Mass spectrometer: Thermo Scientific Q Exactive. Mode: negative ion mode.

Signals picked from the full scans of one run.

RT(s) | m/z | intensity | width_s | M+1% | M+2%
969 | 130.135 | 4.2e4 | 17 | - | -
970 | 111.009 | 5.0e4 | 56 | - | -
970 | 88.988 | 6.0e4 | 57 | - | -
971 | 97.000 | 2.1e5 | 14 | - | -
972 | 156.998 | 1.0e5 | 40 | - | -
974 | 116.035 | 5.6e4 | 18 | - | -
974 | 434.864 | 4.0e4 | 40 | - | -
975 | 156.998 | 9.6e4 | 3 | - | -
977 | 96.939 | 2.5e5 | 2 | - | -
977 | 412.882 | 5.7e4 | 34 | - | -
977 | 130.040 | 4.3e4 | 18 | - | -
978 | 176.936 | 3.5e5 | 44 | - | -
978 | 336.888 | 1.1e5 | 45 | - | -
978 | 292.924 | 9.3e4 | 39 | - | -
978 | 356.862 | 8.5e4 | 44 | - | -
978 | 254.959 | 5.2e4 | 49 | - | -
978 | 396.854 | 4.8e4 | 48 | - | -
978 | 98.974 | 1.5e5 | 61 | - | -
978 | 159.965 | 1.4e5 | 46 | - | -
980 | 216.928 | 4.1e5 | 49 | - | -
980 | 141.070 | 6.2e4 | 5 | - | -
980 | 130.135 | 4.1e4 | 10 | - | -
980 | 78.981 | 8.7e4 | 5 | - | -
982 | 94.951 | 8.8e4 | 3 | - | -
982 | 194.937 | 6.4e4 | 39 | - | -
984 | 95.010 | 9.2e4 | 4 | - | -
984 | 97.000 | 2.5e5 | 2 | - | -
984 | 236.903 | 1.9e5 | 39 | - | -
984 | 198.918 | 1.1e5 | 48 | - | -
984 | 278.950 | 4.6e4 | 41 | - | -
985 | 197.895 | 1.2e5 | 39 | - | -
986 | 334.880 | 7.4e4 | 37 | - | -
986 | 294.906 | 4.6e4 | 52 | - | -
986 | 96.939 | 2.4e5 | 16 | - | -
987 | 174.937 | 6.6e4 | 36 | - | -
987 | 158.925 | 4.8e4 | 43 | - | -
987 | 116.035 | 6.1e4 | 7 | - | -
988 | 454.839 | 4.3e4 | 36 | - | -
989 | 178.884 | 1.3e5 | 40 | - | -
989 | 176.944 | 4.8e4 | 43 | - | -
991 | 99.047 | 8.2e4 | 240 | - | -
991 | 98.956 | 4.9e4 | 43 | - | -
991 | 97.000 | 2.4e5 | 12 | - | -
991 | 85.999 | 2.3e5 | 113 | - | -
991 | 314.880 | 2.1e5 | 35 | - | -
991 | 95.010 | 1.0e5 | 8 | - | -
991 | 155.063 | 4.2e4 | 17 | - | -
992 | 80.963 | 5.1e4 | 55 | - | -
993 | 94.951 | 1.0e5 | 8 | - | -
993 | 276.895 | 9.2e4 | 51 | - | -
993 | 175.946 | 6.2e4 | 46 | - | -
993 | 358.887 | 5.2e4 | 37 | - | -
994 | 274.872 | 3.3e5 | 39 | - | -
994 | 96.985 | 5.8e4 | 10 | - | -
994 | 200.943 | 5.3e4 | 50 | - | -
994 | 140.964 | 5.2e4 | 10 | - | -
995 | 275.872 | 5.0e4 | 40 | - | -
995 | 198.983 | 7.5e4 | 45 | - | -
997 | 252.924 | 4.2e5 | 44 | - | -
997 | 330.902 | 1.3e5 | 38 | - | -
999 | 78.936 | 8.1e4 | 3 | - | -
1001 | 97.000 | 2.2e5 | 11 | - | -
1001 | 312.891 | 1.3e5 | 39 | - | -
1001 | 95.010 | 1.1e5 | 9 | - | -
1001 | 352.850 | 9.7e4 | 36 | - | -
1001 | 348.912 | 7.8e4 | 35 | - | -
1001 | 196.902 | 7.7e4 | 38 | - | -
1001 | 78.981 | 7.6e4 | 4 | - | -
1001 | 141.071 | 5.8e4 | 10 | - | -
1001 | 274.880 | 5.6e4 | 27 | - | -
1001 | 156.936 | 4.7e4 | 40 | - | -
1001 | 155.064 | 4.1e4 | 12 | - | -
1001 | 130.135 | 3.8e4 | 10 | - | -
1002 | 196.904 | 5.3e4 | 27 | - | -
1003 | 192.911 | 1.5e5 | 51 | - | -
1003 | 94.951 | 1.1e5 | 3 | - | -
1003 | 234.914 | 3.7e5 | 43 | - | -
1003 | 273.883 | 1.6e5 | 40 | - | -
1003 | 314.930 | 5.3e4 | 38 | - | -
1004 | 350.861 | 1.1e5 | 33 | - | -
1004 | 95.976 | 8.8e4 | 41 | - | -
1004 | 270.925 | 5.7e4 | 36 | - | -
1004 | 235.913 | 4.7e4 | 39 | - | -
1004 | 253.924 | 4.6e4 | 38 | - | -
1004 | 270.889 | 4.3e4 | 31 | - | -
1004 | 132.057 | 4.3e4 | 6 | - | -
1004 | 278.921 | 4.1e4 | 25 | - | -
1006 | 78.981 | 6.3e4 | 5 | - | -
1006 | 141.071 | 5.3e4 | 5 | - | -
1006 | 236.992 | 4.7e4 | 188 | - | -
1006 | 196.910 | 4.5e4 | 47 | - | -
1007 | 96.977 | 2.6e5 | 188 | - | -
1007 | 96.939 | 2.2e5 | 4 | - | -
1007 | 96.985 | 6.5e4 | 30 | - | -
1008 | 91.030 | 5.3e4 | 9 | - | -
1008 | 168.980 | 4.0e4 | 51 | - | -
1009 | 96.939 | 2.2e5 | 3 | - | -
1009 | 156.998 | 1.3e5 | 37 | - | -
1009 | 94.951 | 1.2e5 | 23 | - | -
1011 | 174.955 | 4.2e4 | 31 | - | -
1011 | 192.957 | 7.5e4 | 3 | - | -
1011 | 313.931 | 7.1e4 | 6 | - | -
1012 | 278.001 | 7.8e4 | 6 | - | -
1012 | 78.981 | 7.0e4 | 11 | - | -
1012 | 116.035 | 5.1e4 | 24 | - | -
1012 | 156.005 | 8.5e4 | 197 | - | -
1012 | 155.065 | 4.6e4 | 14 | - | -
1013 | 76.970 | 4.6e5 | 94 | - | -
1014 | 95.980 | 3.8e5 | 207 | - | -
1014 | 107.036 | 5.7e4 | 16 | - | -
1014 | 365.051 | 6.2e4 | 32 | - | -
1015 | 192.957 | 2.3e5 | 4 | - | -
1015 | 155.063 | 4.8e4 | 10 | - | -
1016 | 162.940 | 2.9e5 | 13 | - | -
1016 | 157.053 | 2.7e5 | 4 | - | -
1017 | 161.944 | 7.8e4 | 8 | - | -
1017 | 155.065 | 5.4e4 | 5 | - | -
1018 | 156.927 | 4.2e5 | 6 | - | -
1018 | 134.925 | 5.2e4 | 11 | - | -
1018 | 192.957 | 4.2e5 | 4 | - | -
1018 | 270.003 | 2.6e5 | 36 | 11 | -
1018 | 232.902 | 1.4e5 | 16 | - | -
1018 | 330.880 | 1.2e5 | 11 | - | -
1018 | 95.025 | 8.4e4 | 325 | - | -
1018 | 167.983 | 5.9e4 | 60 | - | -
1018 | 78.982 | 5.2e4 | 7 | - | -
1018 | 72.969 | 4.5e4 | 9 | - | -
1019 | 156.001 | 2.1e5 | 217 | - | -
1019 | 96.939 | 1.6e5 | 4 | - | -
1019 | 97.000 | 1.5e5 | 4 | - | -
1019 | 95.011 | 9.4e4 | 4 | - | -
1019 | 216.994 | 7.8e4 | 10 | - | -
1019 | 270.935 | 6.2e4 | 9 | - | -
1019 | 117.955 | 5.8e4 | 11 | - | -
1019 | 78.937 | 5.6e4 | 6 | - | -
1019 | 145.098 | 5.6e4 | 41 | - | -
1020 | 160.949 | 3.4e5 | 11 | - | -
1020 | 77.015 | 1.4e5 | 24 | - | -
1020 | 196.926 | 1.1e5 | 10 | - | -
1020 | 140.963 | 3.8e5 | 2 | - | -
1020 | 141.070 | 2.6e5 | 4 | - | -
1020 | 230.913 | 1.1e5 | 7 | - | -
1020 | 116.978 | 8.6e4 | 11 | - | -
1020 | 95.986 | 6.5e4 | 9 | - | -
1020 | 150.947 | 4.7e4 | 9 | - | -
1021 | 137.996 | 4.5e5 | 11 | - | -
1021 | 116.959 | 2.6e5 | 10 | - | -
1021 | 252.892 | 2.3e5 | 8 | - | -
1021 | 256.947 | 1.5e5 | 9 | - | -
1021 | 292.924 | 1.5e5 | 10 | - | -
1021 | 136.991 | 9.0e4 | 71 | - | -
1021 | 334.838 | 9.0e4 | 8 | - | -
1021 | 132.946 | 4.9e4 | 9 | - | -
1021 | 298.862 | 4.5e4 | 7 | - | -
1021 | 294.903 | 2.9e5 | 13 | - | -
1021 | 212.957 | 2.2e5 | 8 | - | -
1021 | 96.939 | 2.0e5 | 11 | - | -
1021 | 238.859 | 9.0e4 | 8 | - | -
1021 | 296.882 | 8.3e4 | 8 | - | -
1021 | 296.901 | 6.9e4 | 6 | - | -
1021 | 143.970 | 5.9e4 | 13 | - | -
1021 | 320.843 | 5.5e4 | 6 | - | -
1021 | 272.895 | 5.5e4 | 5 | - | -
1021 | 139.976 | 5.3e4 | 11 | - | -
1021 | 256.864 | 4.0e4 | 3 | - | -
1022 | 271.998 | 9.3e4 | 35 | - | -
1022 | 118.951 | 6.2e4 | 6 | - | -
1022 | 282.888 | 5.1e4 | 6 | - | -
1022 | 154.940 | 5.0e4 | 13 | - | -
1022 | 320.862 | 4.1e4 | 5 | - | -
1023 | 142.975 | 2.9e5 | 15 | - | -
1023 | 314.906 | 2.5e5 | 8 | - | -
1023 | 276.854 | 1.2e5 | 6 | - | -
1023 | 290.935 | 9.4e4 | 7 | - | -
1023 | 256.966 | 8.1e4 | 8 | - | -
1023 | 132.086 | 5.4e4 | 13 | - | -
1023 | 318.864 | 2.1e5 | 6 | - | -
1023 | 216.928 | 1.9e5 | 8 | - | -
1023 | 280.908 | 1.3e5 | 7 | - | -
1023 | 342.825 | 7.9e4 | 6 | - | -
1023 | 378.885 | 5.0e4 | 6 | - | -
1024 | 194.908 | 1.9e5 | 6 | - | -
1024 | 214.939 | 1.6e5 | 8 | - | -
1024 | 222.885 | 1.2e5 | 5 | - | -
1024 | 358.857 | 7.4e4 | 4 | - | -
1024 | 240.890 | 6.0e4 | 6 | - | -
1024 | 374.927 | 5.2e4 | 4 | - | -
1024 | 260.880 | 3.2e5 | 6 | - | -
1024 | 180.952 | 1.2e5 | 9 | - | -
1024 | 304.888 | 1.1e5 | 5 | - | -
1024 | 304.870 | 9.5e4 | 4 | - | -
1024 | 198.962 | 7.9e4 | 6 | - | -
1024 | 121.031 | 7.7e4 | 10 | - | -
1024 | 246.904 | 5.4e4 | 3 | - | -
1024 | 316.904 | 5.1e4 | 5 | - | -
1024 | 378.904 | 4.8e4 | 4 | - | -
1024 | 122.025 | 4.5e4 | 10 | - | -
1024 | 338.866 | 4.3e4 | 3 | - | -
1024 | 402.846 | 4.2e4 | 5 | - | -
1025 | 276.950 | 4.0e5 | 9 | - | -
